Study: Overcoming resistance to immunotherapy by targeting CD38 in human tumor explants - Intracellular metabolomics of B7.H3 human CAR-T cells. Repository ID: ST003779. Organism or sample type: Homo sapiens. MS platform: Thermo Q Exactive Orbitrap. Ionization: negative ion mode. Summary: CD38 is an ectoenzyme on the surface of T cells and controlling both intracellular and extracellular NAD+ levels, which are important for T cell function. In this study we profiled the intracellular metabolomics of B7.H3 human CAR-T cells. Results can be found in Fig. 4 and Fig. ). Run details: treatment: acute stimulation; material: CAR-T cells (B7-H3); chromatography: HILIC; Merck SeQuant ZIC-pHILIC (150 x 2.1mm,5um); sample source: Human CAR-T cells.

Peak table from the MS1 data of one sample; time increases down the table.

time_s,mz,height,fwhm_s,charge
295,147.067,4.4e5,8,-
295,310.901,2.3e5,8,-
295,190.073,2.1e5,15,-
295,210.078,2.0e5,7,-
295,370.868,1.9e5,10,-
300,156.030,2.6e5,42,-
300,127.040,2.0e5,26,-
301,317.051,3.6e5,29,-
302,166.018,5.2e5,31,-
303,173.009,7.1e5,30,-
303,258.061,6.6e5,41,1
303,197.009,5.3e5,33,-
303,345.063,4.6e5,85,-
303,409.025,2.3e5,55,-
303,292.140,1.8e5,31,-
306,273.072,8.1e5,60,-
306,169.061,7.4e5,21,-
307,185.093,7.6e5,16,-
307,155.046,5.5e5,29,-
307,371.002,4.8e5,15,1
308,207.044,4.7e5,44,-
309,292.891,2.2e5,10,-
310,82.954,5.0e5,16,-
310,100.040,3.1e5,28,-
310,197.056,2.6e5,50,-
310,333.056,2.0e5,24,-
312,413.083,1.2e6,41,-
312,327.996,4.2e5,60,-
312,250.019,2.9e5,58,-
312,330.063,1.8e5,39,-
313,301.084,3.4e5,29,-
313,289.103,2.8e5,19,-
313,244.046,1.9e5,31,-
314,217.035,2.8e5,57,-
314,132.996,2.4e5,13,-
314,116.040,2.1e5,14,-
314,263.051,2.0e5,16,-
314,195.013,2.0e5,13,-
314,284.017,1.9e5,12,-
315,153.067,1.0e6,23,-
315,117.036,9.2e5,15,-
315,135.031,7.6e5,15,-
315,88.040,3.3e5,55,-
316,110.024,1.3e6,55,1
316,98.024,1.0e6,66,-
316,241.035,4.0e5,58,-
317,293.051,2.2e5,49,-
319,260.049,3.3e5,42,-
319,245.077,2.6e5,21,-
319,140.035,2.6e5,37,-
320,84.045,4.0e5,58,-
320,327.046,3.2e5,30,-
321,299.040,1.8e5,50,-
322,414.087,2.4e5,38,-
322,289.056,2.0e5,57,-
323,225.051,1.1e6,38,-
323,129.038,2.3e5,71,-
323,356.079,2.2e5,10,-
323,213.051,1.8e5,58,-
324,152.035,3.3e5,21,-
324,475.089,2.0e5,10,-
324,370.868,1.9e5,21,-
325,250.007,8.7e5,14,-
325,385.105,6.1e5,13,1
325,99.008,5.8e5,21,-
325,301.073,5.6e5,13,-
325,188.986,3.6e5,15,-
325,103.999,3.5e5,197,-
325,183.006,3.4e5,10,-
325,346.058,2.7e5,69,-
325,461.074,2.5e5,12,-
325,443.063,2.4e5,9,-
325,321.063,2.1e5,13,-
325,327.100,2.1e5,10,-
325,384.108,2.1e5,10,-
325,329.051,1.9e5,71,-
325,256.026,1.8e5,14,-
325,352.067,1.7e5,43,-
327,100.985,1.1e6,143,-
327,347.042,7.7e5,12,1
327,173.026,4.9e5,14,-
327,463.035,3.5e5,38,-
327,170.996,3.0e5,178,-
327,245.010,2.7e5,14,-
327,319.047,2.1e5,12,-
327,160.061,1.8e5,58,-
327,346.046,1.7e5,14,-
328,245.047,1.1e6,10,1
328,257.030,9.3e5,49,1
328,327.984,4.0e5,13,-
328,244.051,2.2e5,10,-
328,331.030,2.2e5,30,-
328,220.046,2.0e5,59,-
330,463.072,3.8e5,41,1
330,164.056,1.7e5,76,-
331,165.040,6.4e5,81,-
331,218.066,3.0e5,66,-
331,357.046,2.6e5,36,-
332,131.090,8.5e5,16,-
332,232.924,7.6e5,36,-
332,132.056,6.8e5,8,-
332,136.101,6.0e5,16,-
332,121.052,5.1e5,7,-
332,231.109,4.0e5,14,-
332,224.092,3.4e5,14,-
332,90.027,1.8e5,68,-
334,199.072,3.9e5,86,-
334,339.083,1.7e5,48,-
337,228.098,4.1e5,16,-
342,336.898,2.4e5,56,1
342,114.019,2.0e5,40,-
343,116.035,4.1e5,17,-
343,144.030,2.5e5,101,-
346,154.051,2.9e5,61,-
346,293.996,2.0e5,99,-
346,301.056,1.8e5,65,-
348,294.993,7.4e5,100,-
348,307.056,2.3e5,55,-
349,257.077,2.4e5,28,-
355,306.054,1.2e6,54,-
355,132.056,6.2e5,6,-
355,111.020,3.6e5,34,-
355,171.041,1.9e5,15,-
355,91.030,1.7e5,17,-
357,131.090,5.8e5,17,-
359,267.073,9.0e5,17,-
359,116.071,2.5e5,16,-
362,372.970,6.2e5,76,-
362,206.066,3.9e5,36,-
363,198.040,5.8e5,71,-
363,344.975,2.3e5,47,-
363,231.109,2.0e5,16,-
363,146.017,1.7e5,43,-
364,371.974,1.7e5,74,-
369,275.088,1.7e5,16,-
370,390.067,2.2e5,33,-
372,177.040,2.3e5,25,-
372,390.981,2.2e5,52,-
373,301.020,7.0e5,37,1
373,187.041,6.7e5,28,-
373,71.014,5.3e5,55,-
373,365.054,2.3e5,29,-
373,381.031,2.1e5,35,-
373,346.041,2.0e5,32,-
373,339.056,1.7e5,36,-
374,112.988,5.5e5,21,-
374,391.032,3.5e5,29,-
374,338.044,2.5e5,34,-
374,102.019,2.0e5,35,-
374,230.086,1.9e5,41,-
374,319.030,1.8e5,41,-
378,142.998,1.4e6,14,1
378,203.082,1.0e6,18,-
378,347.025,6.6e5,27,1
378,130.022,3.3e5,40,1
379,190.035,6.5e5,39,-
380,99.009,1.0e6,43,-
380,383.046,6.3e5,33,1
380,355.051,2.7e5,35,-
380,228.993,2.5e5,35,-
380,287.007,1.8e5,31,-
380,354.960,1.7e5,36,-
381,201.088,1.3e6,15,1
381,172.025,1.1e6,41,-
381,226.996,7.3e5,36,-
381,148.043,5.7e5,19,-
383,142.998,1.4e6,13,-
383,161.009,4.6e5,49,-
383,289.037,4.1e5,22,-
385,302.051,3.7e5,35,1
385,204.970,2.4e5,67,-
386,320.062,6.3e5,32,1
386,112.988,4.6e5,5,-
386,209.030,2.2e5,40,-
386,185.009,1.8e5,74,-
393,152.002,2.4e5,45,-
404,276.931,2.5e5,94,-
411,340.924,3.1e5,40,1
416,236.004,3.4e5,26,-
417,181.009,2.9e5,33,-
417,246.981,2.6e5,40,-
418,99.006,6.4e5,51,-
418,146.966,1.8e5,14,-
419,213.088,5.1e5,16,1
419,174.992,2.0e5,32,-
419,305.022,1.8e5,16,-
420,217.002,2.2e5,16,-
422,231.978,5.5e5,18,-
422,307.066,4.5e5,12,-
422,210.039,4.2e5,13,-
422,134.049,2.9e5,4,-
422,213.012,2.6e5,6,-
422,100.004,2.3e5,125,-
422,302.000,1.9e5,6,-
422,265.044,1.8e5,16,-
423,320.062,9.8e5,9,1
423,302.051,6.7e5,17,-
423,279.059,5.5e5,5,-
423,232.020,1.7e5,9,-
424,150.017,6.7e5,8,-
424,134.049,6.0e5,5,-
424,284.088,4.2e5,9,-
424,338.099,4.0e5,9,-
424,376.099,3.7e5,9,-
424,285.072,2.6e5,15,-
424,336.081,2.5e5,8,-
424,517.141,2.3e5,6,-
424,463.084,2.2e5,7,-
424,344.025,2.0e5,6,-
424,129.032,1.9e5,7,-
424,424.097,1.8e5,5,-
424,337.066,1.7e5,10,-
425,151.051,1.4e6,9,1
425,109.040,1.4e6,8,1
425,123.056,1.3e6,9,-
425,274.056,9.2e5,21,1
425,183.077,9.0e5,9,-
425,182.093,8.5e5,8,-
425,156.030,7.9e5,8,-
425,170.009,7.9e5,8,-
425,227.067,7.5e5,9,-
425,137.035,6.7e5,28,-
425,126.019,6.3e5,15,-
425,247.045,5.3e5,16,-
425,447.089,5.3e5,8,-
425,271.056,5.1e5,7,-
425,303.053,5.1e5,6,-
425,389.072,5.0e5,10,-
425,377.072,4.8e5,12,-
425,328.067,4.5e5,8,-
425,326.088,4.1e5,9,-
425,221.066,3.7e5,8,-
425,202.072,3.7e5,8,-
425,184.025,3.7e5,8,-
425,301.056,3.2e5,8,-
425,116.035,3.2e5,8,-
425,144.030,3.1e5,16,-
425,547.151,3.1e5,5,-
425,240.051,2.9e5,9,-
425,273.061,2.8e5,10,-
425,257.077,2.8e5,9,-
425,167.046,2.7e5,16,-
425,270.072,2.5e5,9,-
425,266.066,2.5e5,6,-
425,351.104,2.5e5,10,-
425,212.067,2.4e5,8,-
425,141.006,2.4e5,6,-
425,216.051,2.3e5,13,-
425,356.109,2.3e5,10,-
425,269.077,2.3e5,7,-
425,310.056,2.1e5,7,-
425,298.055,2.1e5,9,-
425,347.061,2.0e5,14,-
425,170.045,2.0e5,9,-
425,435.089,2.0e5,5,-
425,355.077,2.0e5,8,-
425,384.104,2.0e5,13,-
425,312.119,2.0e5,10,-
425,141.067,2.0e5,27,-
425,350.035,1.9e5,5,-
425,220.082,1.9e5,8,-
425,443.046,1.7e5,7,-
425,118.051,1.7e5,9,-
426,155.001,1.3e6,80,-
426,331.066,1.2e6,13,-
426,317.051,1.1e6,13,1
426,417.067,9.6e5,8,1
426,465.099,9.4e5,7,1
426,329.051,9.1e5,8,1
426,285.024,8.4e5,9,-
426,254.077,8.4e5,8,1
426,263.040,7.9e5,22,1
426,214.035,7.8e5,7,-
426,251.003,5.8e5,7,-
426,152.035,5.5e5,8,-
426,203.019,5.3e5,8,-
426,140.035,4.7e5,9,-
426,113.024,4.6e5,12,-
426,270.101,4.3e5,67,-
426,199.072,4.1e5,9,-
426,171.066,3.9e5,12,-
426,213.040,3.9e5,12,-
426,347.043,3.8e5,6,-
426,257.030,3.8e5,14,-
426,256.046,3.6e5,10,-
426,311.051,3.1e5,7,-
426,177.040,2.9e5,16,-
426,242.066,2.9e5,9,-
426,207.050,2.8e5,19,-
426,244.046,2.8e5,20,-
426,125.024,2.8e5,63,-
426,125.035,2.6e5,10,-
426,373.041,2.5e5,9,-
426,154.051,2.5e5,10,-
426,315.072,2.3e5,8,-
426,254.030,2.2e5,12,-
426,128.983,2.0e5,7,-
426,192.077,2.0e5,13,-
426,215.056,1.9e5,9,-
426,230.030,1.8e5,9,-
426,193.035,1.7e5,9,-
426,250.006,1.7e5,7,-
426,112.040,1.7e5,13,-
427,139.999,1.4e6,8,-
427,124.988,1.3e6,7,-
427,383.046,1.3e6,14,1
427,127.003,1.0e6,14,-
427,154.014,8.6e5,14,-
427,339.056,8.1e5,13,-
427,140.986,7.9e5,7,-
427,124.991,7.6e5,7,-
427,198.040,7.0e5,10,-
427,88.988,5.3e5,20,-
427,154.998,4.3e5,9,-
427,197.056,4.2e5,15,-
427,211.072,4.1e5,12,-
427,114.019,3.4e5,19,-
427,183.029,3.2e5,53,-
427,212.056,3.0e5,13,-
427,385.088,3.0e5,14,-
427,83.014,2.7e5,16,-
427,387.056,2.6e5,9,-
427,247.093,2.2e5,23,-
427,155.035,1.7e5,21,-
427,73.029,1.7e5,32,-
428,155.046,1.2e6,10,-
428,199.024,9.1e5,9,-
428,289.056,7.7e5,13,-
428,143.035,4.7e5,14,-
428,381.030,4.3e5,13,-
428,211.024,3.9e5,16,-
428,273.024,3.5e5,10,-
428,239.019,3.5e5,41,-
428,110.024,3.2e5,14,-
428,98.024,3.2e5,25,-
428,300.035,2.6e5,39,-
428,235.045,2.4e5,13,-
428,271.045,2.1e5,10,-
430,330.063,4.9e5,15,-
430,292.067,3.5e5,14,-
430,121.040,2.7e5,15,-
430,349.040,1.9e5,8,-
430,228.098,1.7e5,16,-
431,158.014,7.6e5,7,-
431,359.061,7.5e5,13,1
431,205.035,6.7e5,10,-
431,223.045,4.5e5,10,-
431,236.004,2.9e5,10,-
431,124.004,2.7e5,9,-
431,161.045,2.1e5,16,-
431,425.083,1.7e5,10,-
432,121.082,3.5e5,10,-
432,178.982,1.8e5,6,-
433,301.067,1.1e6,10,1
433,182.009,9.1e5,12,-
433,217.035,8.9e5,16,1
433,245.030,8.8e5,16,-
433,169.061,5.4e5,16,-
433,107.036,2.5e5,29,-
433,216.090,2.1e5,12,-
433,364.051,2.1e5,7,-
434,88.004,7.2e5,13,-
434,215.067,6.9e5,12,-
434,241.035,3.7e5,29,-
434,197.045,3.3e5,10,-
434,80.012,2.5e5,76,-
434,353.036,2.1e5,7,-
434,323.050,1.9e5,9,-
434,223.024,1.6e5,13,-
435,151.026,1.4e6,8,-
435,319.067,1.2e6,13,1
435,170.996,4.9e5,9,-
435,439.089,3.7e5,14,-
435,391.088,2.6e5,32,-
435,241.046,2.6e5,12,-
435,282.084,2.3e5,12,-
435,171.041,1.6e5,29,-
437,274.075,3.6e5,23,1
437,176.020,2.4e5,48,-
438,126.905,6.6e5,8,-
438,215.837,1.6e5,9,-
439,284.040,7.5e5,13,1
439,123.902,4.9e5,59,-
439,113.995,4.9e5,12,-
439,203.056,3.8e5,15,-
439,162.960,3.8e5,41,-
439,130.998,3.6e5,15,-
439,187.097,3.5e5,16,-
439,425.057,3.2e5,12,-
439,145.050,2.7e5,13,-
439,88.040,1.7e5,19,-
440,154.947,6.7e5,75,-
440,100.040,2.7e5,28,-
440,213.051,2.3e5,13,-
440,370.868,1.7e5,13,-
441,228.931,2.3e5,36,-
441,104.035,1.9e5,17,-
442,391.032,7.1e5,10,1
442,85.029,5.8e5,32,-
442,390.036,1.9e5,10,-
